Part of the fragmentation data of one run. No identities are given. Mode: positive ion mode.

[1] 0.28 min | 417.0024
Big peaks (> 30 %): 199.9912	381.0259
Mid-size peaks (5–30 %): 62.9821	255.0329	269.0484	323.0204	337.0360	359.0439	382.0294
Small peaks (≤ 5 %): 96.9219	132.0035	164.9207	171.9958	191.0408	200.9951	204.0248	226.0064	244.8708	295.0258	309.0410	335.0201	353.0306

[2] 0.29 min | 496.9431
Big peaks (> 30 %): 403.0078
Mid-size peaks (5–30 %): 80.9480	135.0032	191.0408	381.0287	404.0111	460.9665
Small peaks (≤ 5 %): 62.9821	82.9450	90.9767	98.9189	134.0193	140.0686	158.9641	199.9913	226.9516	255.0324	382.0291	461.9697	462.9631

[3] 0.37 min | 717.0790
Big peaks (> 30 %): 135.0033	199.9911	269.0486	315.0802	359.0443	381.0273
Mid-size peaks (5–30 %): 62.9821	80.9480	132.0036	175.0456	176.0664	191.0407	194.0229	203.0531	203.0769	204.0248	255.0329	316.0826	337.0621	403.0072
Small peaks (≤ 5 %): 287.0594	360.0472

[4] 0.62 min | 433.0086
Big peaks (> 30 %): 299.0232	317.0336	344.9922	405.0132	433.0076
Mid-size peaks (5–30 %): 240.8310	243.9810	278.0517	278.3093	283.1631	343.0118	361.0233	396.9913	414.9969

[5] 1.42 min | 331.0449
Big peaks (> 30 %): 56.9653	225.0547	243.0658	269.0451	287.0554	305.0655	314.0848	331.0450
Mid-size peaks (5–30 %): 73.9780	79.0153	116.9263	130.0179	135.0034	144.0336	163.9636	164.0233	172.0284	173.2223	199.0761	212.2175	282.0085	306.9519

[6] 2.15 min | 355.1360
Big peaks (> 30 %): 355.1365
Small peaks (≤ 5 %): 55.9725	57.9820	87.0443	89.0596	90.9769	153.9567	162.0548	220.9348	234.1483	246.9083

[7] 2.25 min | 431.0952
Big peaks (> 30 %): 174.0918	188.1075	351.1380
Mid-size peaks (5–30 %): 175.0950	189.1158	222.0950	352.1404
Small peaks (≤ 5 %): 60.0631	79.0836	89.0598	90.0816	130.0501	133.0863	220.0796	249.1015	284.8123	294.9558	302.0510	335.1062	380.3825

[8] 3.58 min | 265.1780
Big peaks (> 30 %): 265.1778
Mid-size peaks (5–30 %): 122.0716	135.0033
Small peaks (≤ 5 %): 71.9843	81.0702	83.0857	87.0442	89.0928	95.0492	104.0146	105.0700	135.1173	177.1503	184.9705	220.9062	221.1523	248.2009

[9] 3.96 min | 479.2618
Big peaks (> 30 %): 479.2616
Small peaks (≤ 5 %): 79.9838	238.2086	239.7850	316.2632

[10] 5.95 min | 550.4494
Big peaks (> 30 %): 380.3525
Mid-size peaks (5–30 %): 282.2798	296.2954	381.3560	509.2818	550.4493
Small peaks (≤ 5 %): 57.0704	67.0545	69.0702	71.0859	81.0701	85.1014	92.9849	95.0857	108.8618	109.1014	126.1682	133.1018	221.8338	345.3157	422.1289	510.2846

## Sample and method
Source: Mus musculus
MS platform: Q Exactive
Study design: Plasma from mice raised for 10 weeks under normal oxygen, intermittent hypoxia or intermittent hypercapnia, as a model of obstructive sleep apnea.
Material: blood plasma
Time: 10 weeks
Project: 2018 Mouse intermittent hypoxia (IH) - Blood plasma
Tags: intermittent hypoxia, Blood plasma
